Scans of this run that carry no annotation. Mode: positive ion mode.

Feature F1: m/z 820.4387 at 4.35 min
{"msms": [[244.127, 100], [656.315, 15], [245.127, 13], [360.189, 8], [620.342, 8], [657.329, 8], [229.155, 7], [491.168, 6], [357.210, 6], [147.074, 6], [592.363, 4], [440.257, 4], [376.226, 4], [523.246, 4]]}

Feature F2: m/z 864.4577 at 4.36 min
{"msms": [[244.127, 100], [656.326, 14], [245.129, 13], [463.254, 8], [707.378, 7], [357.214, 4], [657.331, 4], [300.189, 4], [708.377, 3], [147.073, 3], [864.464, 2], [464.252, 2]]}

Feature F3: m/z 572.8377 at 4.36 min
{"msms": [[229.153, 100], [244.127, 14], [201.120, 14], [230.156, 12], [173.126, 9], [300.183, 7], [565.298, 6], [245.126, 5], [251.150, 5], [229.114, 5], [413.206, 5], [147.072, 4], [183.147, 4], [181.092, 4]]}

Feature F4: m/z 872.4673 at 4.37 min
{"msms": [[244.127, 100], [300.190, 16], [245.132, 14], [656.321, 11], [463.260, 9], [357.207, 6], [657.328, 5], [464.250, 3], [707.350, 3], [201.118, 3], [708.380, 3], [301.191, 3], [707.394, 3], [863.933, 3]]}

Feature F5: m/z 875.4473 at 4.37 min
{"msms": [[244.127, 100], [300.189, 19], [656.325, 16], [463.256, 11], [707.368, 10], [708.371, 10], [245.130, 9], [875.451, 9], [357.212, 7], [657.315, 6], [301.185, 4], [464.259, 4], [560.304, 4], [485.230, 4]]}

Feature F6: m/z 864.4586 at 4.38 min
{"msms": [[244.127, 100], [656.326, 15], [245.130, 12], [463.255, 7], [300.189, 6], [707.371, 6], [657.326, 5], [357.214, 5], [708.378, 2]]}

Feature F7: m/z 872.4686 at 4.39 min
{"msms": [[244.129, 100], [656.327, 22], [245.132, 12], [463.257, 11], [357.209, 8], [300.191, 7], [707.384, 6], [708.385, 5], [201.124, 4], [147.073, 4], [229.152, 4], [464.256, 3], [657.325, 3], [246.130, 3]]}

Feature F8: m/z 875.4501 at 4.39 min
{"msms": [[244.128, 100], [656.320, 20], [300.192, 13], [875.443, 12], [707.372, 10], [657.320, 8], [245.123, 8], [463.262, 6], [708.368, 6], [357.212, 4], [229.152, 4], [201.119, 4], [418.248, 3], [864.443, 3]]}

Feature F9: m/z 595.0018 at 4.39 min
{"msms": [[229.154, 100], [258.109, 21], [249.157, 17], [344.169, 13], [250.163, 12], [405.203, 12], [277.151, 12], [593.341, 11], [230.159, 11], [592.313, 11], [136.073, 10], [287.088, 10], [244.138, 9], [534.258, 9]]}

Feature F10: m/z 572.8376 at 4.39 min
{"msms": [[229.152, 100], [244.127, 22], [201.123, 21], [230.160, 16], [173.125, 11], [251.146, 6], [565.293, 6], [252.127, 4], [321.145, 4], [300.192, 4], [337.223, 4], [231.157, 4], [300.112, 3], [229.123, 3]]}

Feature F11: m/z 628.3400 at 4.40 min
{"msms": [[229.153, 100], [150.056, 16], [230.156, 13], [187.108, 10], [475.220, 10], [227.102, 9], [583.324, 9], [249.127, 7], [199.105, 5], [215.101, 5], [199.148, 4], [326.179, 3], [476.226, 3], [171.146, 3]]}

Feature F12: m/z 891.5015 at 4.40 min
{"msms": [[229.155, 100], [891.500, 100], [534.261, 61], [405.211, 33], [889.482, 26], [530.293, 23], [230.157, 17], [843.464, 16], [535.258, 16], [383.226, 15], [249.158, 14], [627.352, 14], [686.390, 14], [731.373, 14]]}

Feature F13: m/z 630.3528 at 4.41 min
{"msms": [[229.154, 100], [187.106, 14], [230.156, 13], [215.102, 5], [150.056, 5], [227.098, 4], [199.141, 3], [571.271, 3], [583.322, 3], [171.147, 3], [475.228, 3], [326.173, 2], [344.140, 2], [249.125, 2]]}

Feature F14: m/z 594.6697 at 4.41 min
{"msms": [[229.152, 100], [136.074, 39], [343.163, 29], [344.168, 25], [258.106, 25], [591.332, 25], [249.157, 24], [197.127, 21], [405.212, 21], [534.257, 20], [169.134, 19], [230.157, 18], [592.311, 12], [437.202, 10]]}

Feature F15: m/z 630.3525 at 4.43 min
{"msms": [[229.153, 100], [230.156, 11], [187.107, 11], [215.102, 5]]}

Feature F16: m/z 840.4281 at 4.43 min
{"msms": [[229.153, 100], [513.213, 90], [350.146, 65], [612.283, 40], [322.156, 33], [514.210, 21], [584.286, 20], [613.293, 15], [328.223, 14], [230.157, 12], [840.428, 12], [159.087, 12], [351.155, 12], [585.290, 11]]}

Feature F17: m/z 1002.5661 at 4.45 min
{"msms": [[383.228, 100], [627.350, 67], [1002.571, 61], [628.357, 27], [384.230, 20], [790.414, 18], [229.155, 15], [620.352, 8], [592.347, 8], [399.204, 8], [217.134, 6], [621.343, 6], [376.217, 6], [408.187, 6]]}

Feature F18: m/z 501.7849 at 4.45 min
{"msms": [[229.153, 100], [185.163, 59], [383.227, 41], [213.158, 36], [136.075, 33], [245.124, 33], [217.131, 33], [399.201, 31], [286.176, 19], [155.078, 16], [218.135, 15], [120.080, 15], [86.095, 10], [230.156, 10]]}

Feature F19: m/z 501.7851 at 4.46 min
{"msms": [[229.153, 100], [383.227, 38], [213.156, 31], [136.072, 31], [185.163, 30], [286.175, 24], [245.128, 17], [217.132, 17], [155.080, 15], [261.122, 13], [233.126, 13], [380.193, 11], [230.157, 10], [399.197, 9]]}

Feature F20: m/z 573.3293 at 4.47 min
{"msms": [[229.154, 100], [230.158, 25], [201.124, 13], [183.152, 7], [461.248, 5], [245.110, 5], [120.078, 5], [388.206, 5], [439.290, 5], [244.124, 5], [479.277, 5], [133.098, 4], [183.109, 4], [326.158, 4]]}

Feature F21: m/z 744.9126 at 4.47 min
{"msms": [[229.152, 100], [437.198, 37], [550.281, 23], [409.197, 17], [551.285, 15], [338.132, 14], [169.132, 14], [230.155, 11], [742.443, 11], [687.396, 9], [686.397, 8], [608.303, 8], [441.309, 8], [441.760, 7]]}

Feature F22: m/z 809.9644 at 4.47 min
{"msms": [[360.192, 100], [361.196, 17], [229.162, 11], [263.136, 7], [459.280, 7], [643.241, 5], [460.275, 5], [748.104, 4], [295.158, 4], [230.155, 4], [594.325, 4], [201.129, 4], [650.307, 4], [341.147, 4]]}

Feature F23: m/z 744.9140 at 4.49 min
{"msms": [[229.153, 100], [437.203, 43], [550.285, 23], [409.207, 15], [230.156, 11], [607.308, 10], [438.209, 10], [169.131, 10], [530.300, 9], [338.132, 8], [686.399, 7], [551.292, 5], [310.210, 5], [410.203, 5]]}

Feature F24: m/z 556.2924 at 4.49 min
{"msms": [[173.126, 100], [201.121, 92], [300.188, 36], [229.146, 33], [235.144, 16], [174.127, 16], [136.070, 13], [202.129, 13], [263.136, 13], [383.226, 12], [286.177, 10], [245.121, 10], [399.201, 9], [400.208, 9]]}

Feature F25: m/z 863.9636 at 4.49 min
{"msms": [[244.125, 100], [647.308, 53], [496.312, 44], [322.141, 39], [245.117, 37], [473.198, 33], [648.312, 25], [397.237, 20], [215.135, 18], [497.316, 18], [463.257, 11], [326.172, 10], [398.237, 10], [201.121, 10]]}

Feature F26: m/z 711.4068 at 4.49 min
{"msms": [[344.180, 100], [640.368, 33], [227.104, 24], [345.183, 18], [229.149, 18], [211.138, 16], [641.355, 16], [231.171, 16], [187.107, 13], [392.188, 12], [497.316, 11], [496.312, 11], [230.113, 10], [397.248, 10]]}

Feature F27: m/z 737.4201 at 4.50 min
{"msms": [[229.152, 100], [230.157, 22], [187.147, 10], [215.132, 9], [263.134, 9], [279.128, 7], [439.291, 7], [330.157, 6], [331.163, 5], [211.138, 4], [429.220, 4], [315.126, 4], [402.239, 4], [558.271, 4]]}

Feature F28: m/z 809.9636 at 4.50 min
{"msms": [[360.190, 100], [361.195, 31], [229.150, 24], [459.257, 14], [263.143, 13], [383.225, 4], [244.128, 4], [647.284, 4], [219.126, 4], [627.342, 4], [800.950, 3], [395.258, 3], [120.082, 3], [342.226, 3]]}

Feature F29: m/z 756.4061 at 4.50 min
{"msms": [[229.151, 100], [437.205, 44], [550.274, 28], [197.130, 13], [338.128, 12], [686.388, 10], [263.144, 10], [687.401, 10], [756.409, 9], [310.207, 8], [551.285, 8], [438.205, 8], [339.137, 8], [439.214, 8]]}

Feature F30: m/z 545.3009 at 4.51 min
{"msms": [[229.153, 100], [201.121, 94], [383.227, 93], [173.127, 78], [300.190, 48], [286.174, 26], [384.231, 20], [155.079, 17], [202.125, 17], [217.131, 16], [399.199, 16], [230.158, 16], [245.124, 15], [136.075, 13]]}

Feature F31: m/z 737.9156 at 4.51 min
{"msms": [[229.151, 100], [230.153, 12], [215.136, 11], [401.234, 9], [330.156, 9], [187.142, 8], [439.287, 5], [263.126, 4], [147.078, 4], [459.212, 3], [558.273, 3], [86.093, 3], [445.188, 3], [431.242, 3]]}

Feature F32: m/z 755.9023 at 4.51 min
{"msms": [[229.153, 100], [437.203, 30], [550.284, 27], [169.131, 12], [755.898, 12], [230.151, 12], [360.189, 11], [338.130, 11], [361.197, 9], [530.301, 9], [438.204, 8], [625.873, 7], [687.409, 7], [367.228, 7]]}

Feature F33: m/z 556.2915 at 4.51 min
{"msms": [[173.126, 100], [201.121, 89], [229.153, 39], [383.227, 28], [202.124, 25], [136.075, 20], [300.190, 18], [263.137, 16], [183.146, 9], [301.196, 9], [137.055, 8], [384.235, 8], [213.156, 7], [219.101, 7]]}

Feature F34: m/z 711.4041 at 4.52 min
{"msms": [[344.180, 100], [640.369, 63], [345.180, 27], [392.194, 25], [639.349, 22], [211.140, 20], [496.315, 18], [229.155, 18], [323.167, 18], [227.105, 17], [641.358, 16], [231.168, 15], [132.101, 15], [187.111, 14]]}

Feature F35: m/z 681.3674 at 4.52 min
{"msms": [[229.154, 100], [230.154, 12], [230.107, 10], [136.074, 10], [316.155, 9], [360.194, 9], [187.107, 7], [228.102, 6], [151.078, 6], [678.324, 6], [310.209, 5], [365.199, 5], [207.111, 5], [439.304, 5]]}

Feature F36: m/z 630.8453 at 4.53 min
{"msms": [[229.153, 100], [187.106, 19], [230.155, 13], [215.101, 7]]}

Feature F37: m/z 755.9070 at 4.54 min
{"msms": [[229.153, 100], [550.277, 31], [230.155, 29], [437.198, 28], [755.910, 20], [197.122, 17], [409.206, 14], [207.110, 11], [438.203, 10], [302.148, 10], [607.332, 9], [170.132, 9], [546.282, 8], [249.165, 8]]}

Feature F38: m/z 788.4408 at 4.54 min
{"msms": [[229.154, 100], [215.133, 17], [187.141, 17], [230.155, 13], [788.443, 9], [530.280, 6], [342.233, 6], [689.433, 6], [316.178, 5], [231.152, 5], [316.153, 4], [200.140, 4], [690.445, 4], [681.372, 3]]}

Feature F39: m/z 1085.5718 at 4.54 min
{"msms": [[1085.580, 100], [213.121, 99], [734.344, 95], [627.355, 88], [905.448, 84], [855.438, 67], [427.256, 64], [969.029, 64], [1083.065, 60], [969.544, 60], [440.241, 59], [383.219, 57], [772.414, 57], [1026.268, 57]]}

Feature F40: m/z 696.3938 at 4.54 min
{"msms": [[245.111, 100], [583.321, 30], [200.138, 27], [228.134, 14], [246.117, 13], [295.144, 12], [584.325, 9], [120.080, 9], [638.347, 9], [394.204, 8], [229.158, 7], [201.139, 7], [455.260, 6], [373.168, 5]]}

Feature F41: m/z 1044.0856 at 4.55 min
{"msms": [[245.110, 100], [827.431, 30], [828.434, 18], [246.116, 17], [373.170, 10], [926.504, 6], [583.314, 5], [486.259, 5], [829.430, 5], [584.332, 4], [764.432, 3], [928.504, 2], [927.485, 2], [830.429, 2]]}

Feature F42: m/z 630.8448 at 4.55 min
{"msms": [[229.152, 100], [187.107, 23], [230.154, 11], [215.102, 10], [344.147, 3], [188.109, 3]]}

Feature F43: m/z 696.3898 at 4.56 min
{"msms": [[245.112, 100], [200.138, 33], [228.134, 23], [583.323, 21], [246.115, 11], [455.264, 10], [342.178, 9], [584.326, 9], [472.289, 6], [638.336, 5], [343.180, 4], [201.142, 4], [247.114, 3], [183.112, 3]]}

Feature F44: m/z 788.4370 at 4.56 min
{"msms": [[229.153, 100], [788.445, 12], [230.158, 11], [215.137, 10], [187.143, 9], [439.290, 9], [431.208, 6], [216.141, 5], [530.284, 4], [200.141, 4], [512.262, 4], [413.201, 4], [316.183, 4], [316.147, 3]]}

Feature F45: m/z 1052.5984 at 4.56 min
{"msms": [[245.110, 100], [827.433, 42], [828.440, 18], [246.121, 12], [244.130, 11], [373.165, 11], [322.140, 7], [926.506, 7], [535.315, 7], [247.114, 6], [583.319, 6], [358.191, 6], [648.317, 5], [829.441, 5]]}

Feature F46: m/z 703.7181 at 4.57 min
{"msms": [[245.113, 100], [200.138, 40], [228.132, 22], [583.322, 19], [175.105, 12], [246.110, 8], [584.324, 8], [631.329, 8], [189.065, 7], [455.273, 7], [118.081, 6], [306.145, 6], [638.338, 6], [201.115, 6]]}

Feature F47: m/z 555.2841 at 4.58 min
{"msms": [[120.079, 100], [223.105, 96], [247.140, 48], [227.099, 39], [326.168, 38], [471.222, 25], [219.144, 22], [245.125, 22], [473.242, 15], [217.130, 15], [318.177, 14], [121.082, 11], [141.100, 9], [316.164, 9]]}

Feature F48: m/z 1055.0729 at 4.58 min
{"msms": [[245.112, 100], [827.434, 55], [1053.542, 45], [1052.534, 37], [828.428, 36], [647.306, 18], [373.170, 15], [583.322, 15], [829.435, 15], [905.452, 14], [1055.068, 13], [1043.582, 11], [584.326, 11], [1044.069, 11]]}

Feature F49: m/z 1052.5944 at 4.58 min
{"msms": [[245.110, 100], [827.433, 43], [828.426, 17], [588.296, 10], [1044.086, 9], [246.114, 8], [583.324, 8], [322.141, 7], [373.172, 7], [1043.587, 6], [1045.077, 6], [486.239, 5], [905.458, 5], [659.336, 5]]}

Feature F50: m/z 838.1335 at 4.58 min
{"msms": [[245.113, 100], [653.368, 27], [583.324, 26], [246.115, 22], [654.356, 15], [200.143, 8], [227.103, 8], [827.422, 7], [373.175, 7], [356.143, 7], [187.106, 7], [612.283, 6], [475.220, 6], [584.339, 5]]}

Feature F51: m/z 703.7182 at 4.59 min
{"msms": [[245.109, 100], [228.131, 59], [200.135, 51], [583.320, 26], [246.114, 22], [306.142, 17], [455.260, 16], [201.137, 11], [343.188, 10], [584.326, 10], [101.071, 9], [425.198, 8], [229.154, 7], [86.093, 7]]}

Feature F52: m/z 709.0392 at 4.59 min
{"msms": [[200.137, 100], [228.131, 54], [245.109, 23], [201.137, 21], [175.107, 14], [633.318, 14], [306.147, 14], [183.118, 13], [244.127, 11], [197.130, 10], [229.141, 10], [631.299, 9], [534.268, 8], [263.136, 8]]}

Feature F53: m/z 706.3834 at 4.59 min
{"msms": [[200.136, 100], [228.132, 39], [245.110, 31], [201.143, 23], [203.102, 17], [631.313, 16], [129.104, 12], [104.050, 9], [183.115, 9], [415.229, 9], [199.142, 9], [306.157, 8], [633.358, 8], [189.075, 8]]}

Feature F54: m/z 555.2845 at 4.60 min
{"msms": [[120.080, 100], [223.106, 70], [227.102, 38], [219.147, 37], [247.141, 30], [326.170, 28], [245.126, 23], [217.130, 17], [471.220, 14], [248.147, 10], [473.240, 10], [224.108, 8], [548.272, 8], [318.175, 8]]}

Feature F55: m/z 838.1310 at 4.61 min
{"msms": [[245.109, 100], [653.346, 23], [583.317, 12], [246.118, 9], [654.356, 9], [635.350, 8], [584.313, 7], [373.161, 6], [322.139, 6], [827.412, 5], [455.259, 4], [210.080, 4], [229.148, 3], [456.270, 3]]}

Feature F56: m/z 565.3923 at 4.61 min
{"msms": [[565.392, 100], [120.081, 30], [219.147, 19], [175.116, 12], [223.099, 11], [326.167, 8], [337.252, 6], [116.069, 6], [247.147, 6], [220.150, 5], [497.739, 5], [471.217, 5], [236.131, 4], [169.093, 4]]}

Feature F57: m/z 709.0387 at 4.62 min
{"msms": [[200.136, 100], [228.131, 32], [245.119, 21], [183.111, 13], [632.996, 11], [229.152, 10], [201.139, 10], [633.324, 8], [392.186, 8], [212.109, 7], [246.117, 7], [367.191, 6], [230.154, 6], [198.082, 6]]}

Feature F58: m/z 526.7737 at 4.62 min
{"msms": [[227.097, 100], [267.147, 98], [344.179, 92], [295.142, 87], [120.079, 69], [229.115, 67], [199.105, 64], [345.183, 35], [245.125, 32], [465.253, 29], [296.144, 29], [118.085, 28], [394.214, 25], [326.170, 25]]}

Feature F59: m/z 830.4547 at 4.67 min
{"msms": [[228.134, 100], [322.141, 78], [200.138, 68], [175.106, 67], [583.322, 53], [647.306, 40], [323.146, 25], [584.318, 24], [421.207, 19], [630.886, 16], [326.177, 15], [615.315, 15], [422.220, 15], [201.138, 14]]}

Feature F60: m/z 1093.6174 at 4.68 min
{"msms": [[344.181, 100], [345.180, 30], [926.495, 30], [927.486, 18], [472.238, 11], [583.326, 8], [584.335, 7], [1064.564, 6], [1093.628, 6], [1085.888, 6], [928.511, 5], [1014.680, 5], [217.136, 5], [228.098, 5]]}

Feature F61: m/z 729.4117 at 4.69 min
{"msms": [[344.178, 100], [200.136, 51], [228.130, 49], [583.322, 30], [227.103, 23], [345.182, 14], [455.260, 13], [247.127, 11], [456.261, 9], [682.387, 7], [229.116, 7], [584.307, 7], [199.101, 7], [342.172, 6]]}

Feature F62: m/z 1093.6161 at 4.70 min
{"msms": [[344.179, 100], [926.497, 39], [927.493, 29], [345.183, 21], [473.244, 8], [1026.576, 6], [865.484, 6], [346.182, 5], [583.318, 5], [1091.814, 5], [1093.604, 5], [1091.207, 5], [928.491, 5], [1025.578, 4]]}

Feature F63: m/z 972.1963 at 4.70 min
{"msms": [[653.354, 100], [654.358, 53], [322.139, 32], [647.299, 29], [583.310, 21], [340.162, 15], [473.190, 15], [245.109, 14], [175.103, 14], [426.224, 13], [584.295, 12], [842.976, 11], [655.354, 10], [725.409, 10]]}

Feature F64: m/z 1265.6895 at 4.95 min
{"msms": [[245.111, 100], [828.437, 19], [827.440, 14], [1265.700, 10], [583.331, 7], [926.513, 6], [373.186, 6], [1077.128, 6], [624.402, 5], [708.375, 5], [1151.019, 4], [584.324, 4], [169.060, 4], [707.380, 4]]}

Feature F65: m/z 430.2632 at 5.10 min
{"msms": [[430.262, 100], [371.254, 61], [353.246, 56], [159.109, 54], [95.083, 43], [197.132, 33], [148.120, 29], [335.239, 27], [125.096, 25], [226.160, 25], [252.100, 25], [199.142, 25], [182.108, 24], [169.095, 23]]}

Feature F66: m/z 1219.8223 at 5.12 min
{"msms": [[813.548, 100], [389.265, 59], [814.551, 52], [353.244, 22], [390.269, 16], [815.554, 14], [371.255, 11], [407.276, 9], [795.536, 8], [354.247, 6], [796.544, 5], [408.280, 3], [816.558, 3], [372.257, 2]]}

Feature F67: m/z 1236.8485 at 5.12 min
{"msms": [[424.302, 100], [813.546, 29], [425.304, 26], [830.573, 25], [814.552, 15], [831.575, 13], [389.265, 12], [835.528, 7], [353.244, 5], [426.308, 4], [407.276, 4], [815.554, 4], [832.580, 4], [390.269, 3]]}

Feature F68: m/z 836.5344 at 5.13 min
{"msms": [[429.260, 100], [447.271, 32], [430.265, 27], [448.274, 8], [431.268, 5], [389.265, 3], [353.247, 3], [836.536, 3], [354.249, 2], [470.289, 2]]}

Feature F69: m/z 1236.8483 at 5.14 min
{"msms": [[424.304, 100], [425.307, 29], [813.552, 28], [830.576, 27], [814.553, 16], [831.581, 14], [389.266, 12], [835.534, 10], [407.277, 6], [353.247, 5], [815.557, 4], [832.584, 4], [426.310, 4], [390.269, 4]]}

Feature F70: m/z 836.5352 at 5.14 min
{"msms": [[429.259, 100], [430.262, 30], [447.270, 25], [448.272, 8], [431.267, 5], [353.246, 4], [836.528, 4], [354.246, 3], [390.271, 2]]}

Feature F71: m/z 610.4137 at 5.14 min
{"msms": [[353.246, 100], [389.267, 45], [371.256, 38], [335.235, 25], [354.247, 23], [390.272, 13], [372.256, 12], [271.167, 8], [245.151, 8], [336.236, 6], [253.157, 4], [317.224, 4], [407.276, 4], [391.277, 4]]}

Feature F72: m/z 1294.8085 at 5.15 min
{"msms": [[835.530, 100], [836.534, 46], [837.534, 12], [888.536, 11], [830.576, 9], [429.258, 9], [831.575, 9], [893.486, 7], [424.303, 7], [889.539, 5], [425.307, 5], [832.586, 4], [813.558, 4], [890.533, 4]]}

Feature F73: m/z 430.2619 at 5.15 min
{"msms": [[430.266, 100], [353.253, 31], [297.179, 28], [252.182, 24], [371.257, 22], [211.149, 18], [253.152, 18], [312.200, 18], [241.158, 16], [335.236, 16], [251.103, 14], [336.243, 14], [91.052, 13], [261.166, 13]]}

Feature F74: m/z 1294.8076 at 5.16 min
{"msms": [[835.534, 100], [836.539, 44], [837.534, 12], [888.549, 10], [893.494, 9], [830.570, 8], [424.308, 8], [831.583, 7], [429.257, 6], [889.543, 5], [838.542, 3], [832.590, 3], [487.215, 3], [430.262, 3]]}

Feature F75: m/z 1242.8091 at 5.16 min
{"msms": [[835.526, 100], [836.532, 56], [429.255, 51], [424.299, 27], [837.527, 18], [425.302, 18], [430.266, 11], [447.264, 11], [426.301, 10], [814.539, 8], [815.558, 8], [838.524, 8], [831.578, 7], [832.574, 6]]}

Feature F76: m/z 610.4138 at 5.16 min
{"msms": [[353.246, 100], [389.266, 45], [371.255, 38], [354.248, 34], [335.235, 32], [390.268, 22], [271.169, 14], [372.262, 12], [245.150, 10], [317.228, 10], [235.148, 5], [272.174, 5], [336.239, 5], [183.115, 4]]}

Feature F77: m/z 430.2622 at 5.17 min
{"msms": [[430.258, 100], [227.140, 18], [239.092, 12], [110.063, 12], [185.132, 11], [187.105, 11], [178.124, 11], [307.231, 11], [238.168, 11], [297.188, 11], [135.118, 11], [199.147, 11], [311.194, 11], [245.163, 11]]}

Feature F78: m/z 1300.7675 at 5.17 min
{"msms": [[893.490, 100], [836.535, 65], [894.493, 64], [895.488, 52], [487.218, 50], [835.524, 39], [489.208, 26], [837.535, 22], [896.479, 17], [838.538, 13], [488.219, 9], [891.533, 8], [429.258, 6], [889.538, 5]]}

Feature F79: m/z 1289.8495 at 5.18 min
{"msms": [[835.527, 100], [830.575, 87], [424.305, 40], [831.585, 35], [429.258, 14], [836.532, 14], [813.547, 12], [888.533, 11], [1234.644, 9], [1233.175, 7], [883.542, 7], [447.271, 6], [678.391, 5]]}

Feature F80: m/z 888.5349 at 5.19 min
{"msms": [[429.260, 100], [430.262, 16], [836.539, 14], [431.264, 14], [447.264, 13], [835.527, 11], [427.246, 8], [389.271, 8], [487.208, 7], [425.307, 6], [266.087, 6], [211.099, 5], [481.184, 5], [783.074, 5]]}

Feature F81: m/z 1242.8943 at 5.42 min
{"msms": [[817.576, 100], [426.316, 90], [834.603, 56], [818.580, 52], [835.605, 30], [427.319, 24], [373.269, 13], [819.583, 13], [839.556, 10], [836.609, 7], [355.257, 5], [374.273, 4], [799.566, 3], [428.323, 3]]}

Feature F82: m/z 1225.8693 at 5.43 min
{"msms": [[817.579, 100], [818.582, 54], [373.270, 48], [819.584, 14], [355.260, 12], [374.273, 12], [799.568, 11], [391.280, 7], [800.569, 6], [356.262, 3], [781.561, 2], [820.589, 2], [801.570, 2]]}

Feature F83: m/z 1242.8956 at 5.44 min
{"msms": [[817.578, 100], [426.319, 92], [818.582, 54], [834.606, 49], [835.611, 26], [427.322, 25], [373.271, 15], [819.585, 14], [839.560, 9], [836.612, 7], [799.568, 4], [355.260, 4], [428.326, 4], [391.284, 4]]}

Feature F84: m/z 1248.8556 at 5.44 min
{"msms": [[839.559, 100], [840.562, 56], [431.272, 49], [818.578, 32], [426.318, 32], [427.320, 30], [819.586, 23], [841.565, 19], [432.277, 13], [835.614, 13], [817.577, 13], [836.613, 11], [373.269, 9], [820.586, 9]]}

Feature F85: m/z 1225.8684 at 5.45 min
{"msms": [[817.579, 100], [373.271, 79], [818.581, 56], [355.260, 21], [374.275, 21], [799.567, 15], [819.587, 15], [391.282, 10], [800.569, 8], [356.263, 6], [781.559, 4], [392.286, 3], [801.575, 3], [375.278, 2]]}

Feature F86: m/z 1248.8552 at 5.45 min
{"msms": [[839.562, 100], [840.565, 62], [431.274, 48], [818.586, 30], [426.319, 28], [819.586, 20], [427.323, 20], [841.567, 15], [835.607, 14], [836.606, 13], [432.279, 13], [817.575, 11], [820.592, 11], [373.270, 11]]}

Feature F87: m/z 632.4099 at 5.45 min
{"msms": [[355.260, 100], [373.268, 49], [356.268, 21], [465.247, 16], [374.276, 13], [337.251, 11], [431.271, 8], [432.275, 6], [428.775, 5], [466.255, 5], [358.279, 3], [447.237, 3], [319.256, 3], [123.080, 3]]}

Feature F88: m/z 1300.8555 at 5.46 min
{"msms": [[839.564, 100], [840.563, 51], [897.521, 18], [841.572, 15], [431.277, 9], [489.229, 7], [484.274, 4], [892.562, 4], [893.570, 4], [842.557, 3], [484.340, 3], [894.558, 3]]}

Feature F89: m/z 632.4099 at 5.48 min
{"msms": [[355.259, 100], [373.270, 49], [356.262, 27], [431.274, 23], [465.251, 17], [428.268, 11], [223.091, 10], [225.114, 9], [357.266, 8], [374.283, 7], [432.281, 6], [375.283, 6], [623.382, 6], [391.281, 6]]}

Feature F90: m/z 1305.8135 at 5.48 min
{"msms": [[897.521, 100], [899.520, 55], [898.522, 55], [839.564, 54], [840.565, 49], [489.228, 40], [841.568, 23], [900.518, 17], [490.235, 14], [491.225, 13], [431.277, 11], [861.546, 10], [842.563, 5], [492.236, 4]]}

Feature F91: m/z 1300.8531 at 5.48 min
{"msms": [[839.564, 100], [840.571, 40], [892.569, 10], [897.521, 10], [841.573, 10], [431.271, 7], [489.234, 6], [484.326, 5], [893.567, 4], [855.526, 3], [484.271, 3], [861.541, 2], [835.609, 2], [894.565, 2]]}

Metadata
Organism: Mus musculus
MS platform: maXis
Preparation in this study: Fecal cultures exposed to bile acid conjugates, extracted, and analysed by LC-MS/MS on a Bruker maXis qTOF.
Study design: Fecal cultures were incubated with microbially conjugated bile acids (amino acid conjugates of Gly, Ile, Leu, Phe, Tyr) at three concentrations. Blanks, extraction blanks, no-sample wells and unexposed fecal samples serve as controls.
Material: fecal culture
Method: LC-MS maXis
Dose: 25 uM
Treatment: Phe-conjugated bile acid
Data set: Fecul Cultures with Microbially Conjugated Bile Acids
